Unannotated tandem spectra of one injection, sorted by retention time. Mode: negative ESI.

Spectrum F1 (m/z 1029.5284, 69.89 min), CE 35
711.8712	26
822.7976	23
862.0614	14
870.5602	22
883.9641	24
884.9261	12
943.5267	13
967.7773	21
986.4385	100
991.9672	10
996.7256	13
999.3997	13
1012.2101	91
1012.9426	15

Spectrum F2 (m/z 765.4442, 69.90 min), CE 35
289.2566	2
425.4324	15
437.3839	13
455.2668	3
457.4331	32
525.5248	7
553.5522	5
571.5086	3
615.4730	100
633.3508	9
665.4219	4
702.5060	3
721.2599	5
746.8679	2

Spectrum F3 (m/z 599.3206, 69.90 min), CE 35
222.9546	2
241.0659	31
283.3542	100
315.0563	34
333.0500	1
419.3305	40
554.2812	2
555.4955	2
568.3727	1
569.5036	1
581.5309	1

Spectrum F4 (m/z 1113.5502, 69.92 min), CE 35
753.5576	31
774.2603	40
795.4478	25
929.3593	24
981.0618	35
987.0236	26
989.3525	36
996.0862	44
999.5117	72
1059.4614	24
1069.6780	57
1083.2478	40
1091.3589	100
1098.7168	19

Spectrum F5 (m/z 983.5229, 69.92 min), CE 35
437.3533	4
457.5375	7
525.5480	8
597.3627	3
615.5433	12
733.4506	25
751.4797	5
777.4542	3
795.4158	13
879.4817	100
923.5490	25
941.5504	75
964.9185	2
965.5625	12

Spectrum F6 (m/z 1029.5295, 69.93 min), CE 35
380.3988	43
631.5609	29
637.4047	50
688.4990	58
837.5165	64
839.5632	55
877.0651	48
958.3286	26
968.0911	47
971.4468	34
986.2418	100
986.9282	67
989.9272	26
1000.4318	77

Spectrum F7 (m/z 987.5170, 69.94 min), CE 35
599.5170	18
618.5305	17
736.7686	24
881.9662	20
882.6194	100
883.6024	24
900.4449	18
925.6290	23
927.6014	30
943.4941	35
944.4622	84
945.7516	31
968.5208	67
969.3801	27

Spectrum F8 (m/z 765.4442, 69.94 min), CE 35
425.3894	6
437.4572	15
438.4376	6
455.4360	4
457.4333	31
458.4624	16
525.4414	6
553.4175	4
571.4698	4
615.4448	100
616.5638	57
633.4319	6
704.4252	3
722.4974	4

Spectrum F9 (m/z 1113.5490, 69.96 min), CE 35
549.7371	47
643.5353	28
781.0620	73
837.6411	100
952.8447	31
1005.0709	39
1009.8376	24
1016.8018	27
1023.1637	45
1068.5221	62
1069.7502	56
1094.5029	50
1095.4701	34
1098.5715	51

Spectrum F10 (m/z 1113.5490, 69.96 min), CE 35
874.6385	46
938.6569	36
981.6749	100
987.5962	66
996.4819	40
1014.5427	35
1016.4515	27
1031.1343	35
1052.4424	39
1069.4561	29
1070.4407	49
1071.0433	38
1095.8425	43
1096.6923	33

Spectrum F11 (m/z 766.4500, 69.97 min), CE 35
409.4359	3
425.0845	3
437.3426	14
457.4262	43
458.4515	14
499.4012	3
525.4905	8
553.4692	8
554.5511	4
571.2577	3
615.4360	100
616.5209	36
633.5349	4
634.5192	3

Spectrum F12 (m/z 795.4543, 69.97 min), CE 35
425.4495	7
437.5319	15
457.4415	35
525.6550	19
548.6905	4
553.7405	8
599.8649	5
615.4803	100
633.5764	13
733.4575	10
750.8528	14
751.8275	7
776.6535	7
777.4708	18

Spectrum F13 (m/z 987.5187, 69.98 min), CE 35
798.5272	22
854.6541	22
882.5106	100
883.5598	22
899.6666	17
924.9965	28
926.2698	18
927.7147	15
942.6478	28
943.6644	54
944.5173	68
945.6554	20
964.5845	23
968.9576	40

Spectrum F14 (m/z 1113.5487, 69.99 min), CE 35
457.5422	28
577.3089	27
784.5428	53
982.6833	79
1013.2247	46
1027.3850	32
1033.4504	29
1069.7982	35
1071.7047	80
1078.4436	32
1089.9539	26
1094.5797	30
1095.5985	66
1098.6458	100

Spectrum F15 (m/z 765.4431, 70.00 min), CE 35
437.4990	11
438.4656	4
455.3334	2
457.4534	33
458.5045	10
499.4529	4
525.5508	5
526.5880	2
553.4750	9
571.4139	3
615.4783	100
616.4975	36
633.5467	5
721.5167	3

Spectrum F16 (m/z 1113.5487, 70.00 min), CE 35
662.5922	10
700.8115	10
789.9171	33
830.2704	12
918.5353	17
981.4351	41
982.3684	42
996.5493	63
1016.4420	15
1031.4491	15
1084.1927	11
1090.8647	11
1096.5833	30
1099.4629	100

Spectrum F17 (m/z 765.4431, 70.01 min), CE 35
437.3920	13
438.3318	12
439.4757	10
457.4285	31
458.4243	23
459.4774	23
499.6107	9
526.6266	8
554.3124	11
555.3974	7
615.7717	39
616.5374	96
617.4697	100
634.4611	8

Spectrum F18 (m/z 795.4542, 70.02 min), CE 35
409.4927	9
437.3892	28
457.4846	49
479.7923	4
525.4032	22
553.3446	7
571.0640	5
615.4254	100
633.5627	17
732.9941	5
750.5499	5
751.5823	14
776.6748	6
777.5341	21

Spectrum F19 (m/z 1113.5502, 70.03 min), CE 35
698.5522	33
847.8760	37
869.7968	22
874.5912	43
886.3893	23
933.0049	35
981.8042	100
998.5675	21
1044.4523	21
1052.3815	29
1069.9026	23
1091.9790	50
1096.7798	79
1099.0939	75

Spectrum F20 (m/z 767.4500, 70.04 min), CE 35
437.3664	14
438.4121	22
439.5013	7
457.5077	15
458.4406	37
459.4262	15
481.4881	5
526.4511	5
553.9545	6
555.5741	5
615.6074	19
616.4539	100
617.5223	52
635.4884	6

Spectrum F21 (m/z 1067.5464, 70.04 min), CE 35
457.4148	11
583.5137	13
651.6238	26
723.3101	12
733.4675	46
741.4473	42
759.5295	8
879.5139	60
921.5560	13
941.5687	12
967.5237	100
1005.6633	6
1025.5004	7
1049.4858	91

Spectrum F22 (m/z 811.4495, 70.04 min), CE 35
465.3190	18
468.4238	14
485.5589	24
583.3784	14
635.7730	14
639.7034	15
722.7309	11
766.5309	65
767.7097	100
769.1184	10
775.3227	29
779.3720	13
792.0224	21
793.5375	33

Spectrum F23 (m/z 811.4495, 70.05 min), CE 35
451.5069	26
473.2324	23
512.5489	24
663.6151	53
673.4600	37
681.5745	23
686.8358	25
767.7175	100
768.7238	49
769.4641	26
782.7474	70
787.8314	90
790.5198	29
794.4792	82

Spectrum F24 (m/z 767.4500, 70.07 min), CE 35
437.4314	6
438.3754	14
457.5315	16
458.4896	37
459.4626	6
498.3888	4
525.5547	3
526.4910	7
553.6667	5
554.5052	11
615.6025	25
616.4877	100
617.5305	24
634.4711	6

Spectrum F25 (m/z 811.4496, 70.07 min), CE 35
344.3805	12
445.4044	16
471.2304	16
568.1845	10
669.4454	11
680.4785	12
723.2593	29
766.7489	48
767.6116	94
780.5557	35
784.7576	14
788.7951	13
792.7584	100
793.6265	22

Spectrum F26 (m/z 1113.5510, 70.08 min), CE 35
846.3320	13
881.5133	11
941.5005	100
956.5869	16
982.1467	35
987.6138	28
1000.6702	11
1025.5707	57
1070.6216	29
1071.8298	26
1091.7439	23
1096.8745	32
1097.8196	31
1099.5532	10

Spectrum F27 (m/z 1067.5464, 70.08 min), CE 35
583.3671	8
651.5203	37
723.4103	15
733.5586	35
741.5353	53
751.5648	8
759.6780	9
879.5223	59
897.6799	7
921.5330	22
941.7413	7
967.5486	93
1025.6846	11
1049.4015	100

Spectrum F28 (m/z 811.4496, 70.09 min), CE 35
431.4304	48
468.1847	39
502.1562	60
534.5784	43
630.5416	46
673.0148	84
737.7452	51
749.6837	62
755.7468	87
766.2193	83
767.6099	79
768.5408	68
781.5469	67
793.7887	100

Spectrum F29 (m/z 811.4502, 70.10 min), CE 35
347.2380	17
473.3821	19
594.2836	26
680.7569	21
723.0268	18
723.9426	29
749.6741	23
766.4764	80
767.4780	100
774.4894	29
781.6506	59
792.4681	58
793.4216	56
802.1612	18

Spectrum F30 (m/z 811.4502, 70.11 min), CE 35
284.1044	55
497.2218	70
510.2199	40
514.5486	44
618.4279	36
619.5157	39
697.6769	40
705.7742	100
723.9523	65
767.5795	73
772.2538	42
775.5499	49
776.4743	36
782.5366	81

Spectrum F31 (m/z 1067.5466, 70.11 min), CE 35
457.4664	8
583.5388	11
651.5979	40
723.3185	7
733.5377	34
741.4489	38
751.6370	9
879.5449	48
921.5454	23
941.5277	11
967.5679	100
1004.9573	6
1025.4834	11
1049.5100	88

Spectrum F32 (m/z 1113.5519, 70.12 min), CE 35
805.3732	45
874.4214	54
941.4509	100
982.7917	98
998.3938	26
1006.7206	35
1025.7096	87
1052.9983	50
1071.1259	86
1084.7188	64
1096.0898	47
1097.0416	25
1097.6489	76
1098.6812	42

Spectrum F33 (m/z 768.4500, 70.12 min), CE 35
438.4777	7
439.4484	8
457.4031	10
458.4412	18
459.4107	21
528.5262	3
554.8610	5
555.6304	8
573.6596	4
615.4015	12
616.5023	28
617.4646	100
618.5562	18
635.4774	5

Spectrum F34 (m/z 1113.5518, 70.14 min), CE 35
550.9019	63
581.3362	20
798.8771	24
941.6964	92
970.7517	25
988.1157	30
997.8342	71
1007.2979	32
1025.7001	100
1055.3567	15
1071.5988	46
1085.4360	43
1097.6633	97
1098.6477	35

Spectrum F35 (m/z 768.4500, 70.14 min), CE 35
427.5026	4
437.4107	5
438.4363	12
439.4480	10
457.2986	16
458.4127	25
527.4056	5
555.5256	9
573.6432	5
615.5131	10
616.6528	52
617.4992	100
618.5639	23
635.4180	8

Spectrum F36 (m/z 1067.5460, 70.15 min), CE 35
583.3797	22
651.6095	38
652.5005	25
723.3590	22
733.4830	43
734.4962	25
741.4956	65
742.4575	34
879.4680	56
880.5381	64
967.5109	71
968.5743	100
1049.4595	76
1050.5007	86

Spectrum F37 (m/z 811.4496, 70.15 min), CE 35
257.2777	60
406.4400	43
458.3433	23
651.6559	18
657.6627	100
664.5450	25
669.5612	54
673.6038	49
704.3865	22
712.2531	66
751.1818	22
768.5490	26
782.3863	23
796.0250	40

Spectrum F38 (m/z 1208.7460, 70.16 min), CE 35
611.4874	31
670.6705	45
695.5190	79
765.6503	78
983.5502	39
1020.8899	43
1084.0422	35
1162.6637	33
1163.9062	22
1164.6652	23
1171.4348	100
1176.4958	41
1178.5627	45
1180.5264	58

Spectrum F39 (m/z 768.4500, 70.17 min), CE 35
437.3890	6
438.4014	7
439.4465	10
457.5170	14
458.4554	16
459.4476	19
527.5143	6
555.5373	9
573.4309	5
615.4522	14
616.5684	29
617.4937	100
618.5157	20
635.3992	7

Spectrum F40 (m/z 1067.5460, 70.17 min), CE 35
651.6414	26
652.5277	41
724.3734	21
733.4335	24
734.4581	39
741.4320	27
742.5406	41
879.4923	60
880.6254	74
922.6390	19
967.7556	59
968.6785	100
1049.4639	64
1050.5499	93

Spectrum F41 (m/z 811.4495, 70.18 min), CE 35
415.3556	28
416.4115	14
469.1050	26
595.9442	45
618.3153	16
622.7407	38
708.3491	20
715.6047	35
724.5871	100
725.3773	36
768.6349	64
782.9386	14
794.6546	63

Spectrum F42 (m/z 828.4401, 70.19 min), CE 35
388.1431	4
452.3858	2
454.1702	5
552.5577	4
604.3201	3
624.4448	4
636.4152	3
722.0371	3
765.5327	100
783.6349	6
784.6859	3
798.5382	4
809.6907	5
810.5624	3

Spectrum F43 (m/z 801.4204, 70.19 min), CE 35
301.0473	21
411.3187	26
425.0616	29
655.6613	22
671.4612	30
672.4154	100
699.6147	25
757.8911	22

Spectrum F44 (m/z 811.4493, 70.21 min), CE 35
462.7463	36
472.4432	31
658.5325	19
673.8051	18
712.5667	28
715.1623	11
725.4426	20
726.3124	55
750.6589	55
768.2725	100
782.5383	47
794.5170	16

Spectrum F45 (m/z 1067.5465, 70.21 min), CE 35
651.5670	18
652.4076	34
733.5768	36
734.5081	31
741.5069	29
742.4673	33
879.5707	37
880.6462	37
922.4186	17
941.6656	16
967.5034	59
968.6230	100
1049.5496	78
1050.5498	84

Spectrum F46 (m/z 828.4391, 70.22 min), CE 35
293.2708	2
441.6599	1
453.4622	2
481.6653	1
487.4841	4
665.3648	2
681.1298	3
699.4150	2
710.4724	1
765.5349	100
782.8344	4
784.5572	2
798.7059	2
809.9573	4

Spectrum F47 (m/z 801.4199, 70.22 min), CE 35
559.7748	26
573.5689	100
616.6374	51

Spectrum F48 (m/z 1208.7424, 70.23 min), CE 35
545.0021	15
799.6284	99
849.8804	23
964.7366	27
1020.6907	41
1022.5565	39
1074.8822	46
1120.5042	100
1148.8047	75
1164.5508	34
1190.4629	42

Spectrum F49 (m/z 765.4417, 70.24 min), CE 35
409.4075	3
437.4724	11
457.3807	45
479.5833	2
497.2936	3
499.7460	4
507.8457	2
525.5724	11
535.4657	1
553.4787	11
571.5697	2
597.5530	2
615.4954	100
633.3774	9

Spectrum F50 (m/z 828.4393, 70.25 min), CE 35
495.4009	3
496.8504	2
525.0831	2
546.3983	2
603.6102	2
645.2106	4
652.4648	2
699.7136	3
713.2747	2
765.5327	100
782.9709	3
784.3570	3
809.5933	3
810.7392	10

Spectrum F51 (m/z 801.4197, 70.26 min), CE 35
560.3077	100

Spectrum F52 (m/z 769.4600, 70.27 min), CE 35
437.4850	8
439.2853	17
457.4607	13
458.3842	18
459.4003	30
460.4978	22
500.6852	11
527.4445	11
556.9327	9
616.4029	39
617.4752	56
618.5214	100
619.5250	52
725.5557	8

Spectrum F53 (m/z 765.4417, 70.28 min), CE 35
307.2949	2
409.4869	3
437.4318	24
455.8058	2
457.4520	43
469.5118	2
479.3917	2
497.3738	8
499.4713	1
525.4229	5
527.5315	3
553.3889	13
615.5152	100
633.6850	6

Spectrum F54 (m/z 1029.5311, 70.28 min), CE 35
454.3898	100
703.0936	13
813.5294	41
866.3228	38
888.0863	58
967.9980	27

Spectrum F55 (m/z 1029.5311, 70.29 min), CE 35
663.9235	40
669.2916	58
688.2365	68
728.3775	55
956.7009	32
971.4900	100
986.5682	34

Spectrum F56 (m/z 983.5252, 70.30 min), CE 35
437.4663	4
457.3698	9
525.4827	19
571.3997	3
597.2169	8
615.5693	17
733.5656	36
751.4784	3
837.5649	7
861.3011	3
879.4884	100
923.4734	17
941.6267	90
965.3905	48

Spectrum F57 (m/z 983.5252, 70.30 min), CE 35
457.3888	10
525.4998	16
597.4449	9
615.5131	21
733.4905	40
734.5398	20
879.5564	100
880.4991	39
923.5165	14
924.5500	9
941.5310	66
942.6044	33
965.4893	54
966.4812	23

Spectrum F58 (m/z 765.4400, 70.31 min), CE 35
425.4531	5
437.4539	12
455.3449	3
457.4582	39
469.4052	3
497.5653	4
499.6027	3
525.5779	4
527.4619	2
553.4955	13
571.4713	5
597.5664	2
615.4161	100
633.6112	7

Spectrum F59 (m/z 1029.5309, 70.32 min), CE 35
577.7612	58
870.2896	98
1012.8979	100

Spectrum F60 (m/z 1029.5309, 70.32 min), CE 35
502.7215	70
657.5578	35
659.5338	35
673.5710	35
683.2706	23
787.8588	25
792.4796	9
796.5437	35
854.8838	15
968.3478	14
986.1226	100
1000.3806	15

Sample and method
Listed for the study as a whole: food metagenome, blank sample
Acquired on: LTQ-FT (Thermo Fisher Scientific)
Run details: organism: food metagenome; food: Natto
Project: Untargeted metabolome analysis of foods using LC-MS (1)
